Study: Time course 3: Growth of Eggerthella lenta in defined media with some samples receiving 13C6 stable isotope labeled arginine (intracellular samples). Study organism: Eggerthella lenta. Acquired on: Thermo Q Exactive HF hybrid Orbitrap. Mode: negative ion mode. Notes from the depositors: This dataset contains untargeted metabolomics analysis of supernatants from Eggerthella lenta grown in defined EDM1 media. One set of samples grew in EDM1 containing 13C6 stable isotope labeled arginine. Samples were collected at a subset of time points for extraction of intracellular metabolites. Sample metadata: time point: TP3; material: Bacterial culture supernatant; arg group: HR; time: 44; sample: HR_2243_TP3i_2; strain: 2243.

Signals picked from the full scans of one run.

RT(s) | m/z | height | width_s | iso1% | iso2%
523 | 142.9440 | 3.1e4 | 6 | - | -
523 | 362.8759 | 3.0e4 | 14 | - | -
523 | 204.9323 | 2.8e4 | 6 | - | -
523 | 171.9107 | 2.6e4 | 6 | - | -
523 | 148.0466 | 1.8e4 | 3 | - | -
523 | 187.8946 | 1.6e4 | 4 | - | -
524 | 327.1620 | 2.0e5 | 2 | - | -
524 | 328.1655 | 1.4e5 | 3 | - | -
525 | 181.1143 | 6.2e4 | 5 | - | -
525 | 216.0269 | 4.3e4 | 7 | - | -
525 | 278.0395 | 2.6e4 | 7 | - | -
526 | 235.0408 | 1.4e5 | 7 | - | -
526 | 179.4299 | 7.7e4 | 3 | - | -
526 | 162.0788 | 7.6e4 | 4 | - | -
526 | 180.7913 | 7.1e4 | 4 | - | -
526 | 226.1142 | 7.0e4 | 4 | - | -
526 | 165.0406 | 5.1e4 | 10 | - | -
526 | 281.0339 | 3.7e4 | 7 | - | -
526 | 135.6534 | 2.9e4 | 3 | - | -
526 | 598.2611 | 2.7e4 | 6 | - | -
526 | 349.1842 | 2.4e4 | 3 | - | -
527 | 137.0965 | 1.9e5 | 5 | - | -
527 | 354.2013 | 1.6e5 | 5 | - | -
527 | 294.1017 | 1.4e5 | 7 | - | -
527 | 181.1150 | 1.1e5 | 3 | - | -
527 | 363.2292 | 1.0e5 | 5 | - | -
527 | 90.3066 | 1.0e5 | 5 | - | -
527 | 132.9235 | 7.1e4 | 3 | - | -
527 | 90.3084 | 7.1e4 | 5 | - | -
527 | 119.0729 | 5.7e4 | 3 | - | -
527 | 595.2570 | 5.5e4 | 7 | - | -
527 | 184.0075 | 3.8e4 | 21 | - | -
527 | 378.1900 | 3.8e4 | 7 | - | -
527 | 265.1252 | 3.4e4 | 6 | - | -
527 | 90.0559 | 3.3e4 | 4 | - | -
527 | 134.0928 | 3.3e4 | 4 | - | -
527 | 218.0303 | 2.9e4 | 7 | - | -
527 | 90.0573 | 2.8e4 | 5 | - | -
527 | 282.0333 | 2.3e4 | 5 | - | -
527 | 104.9185 | 2.3e4 | 6 | - | -
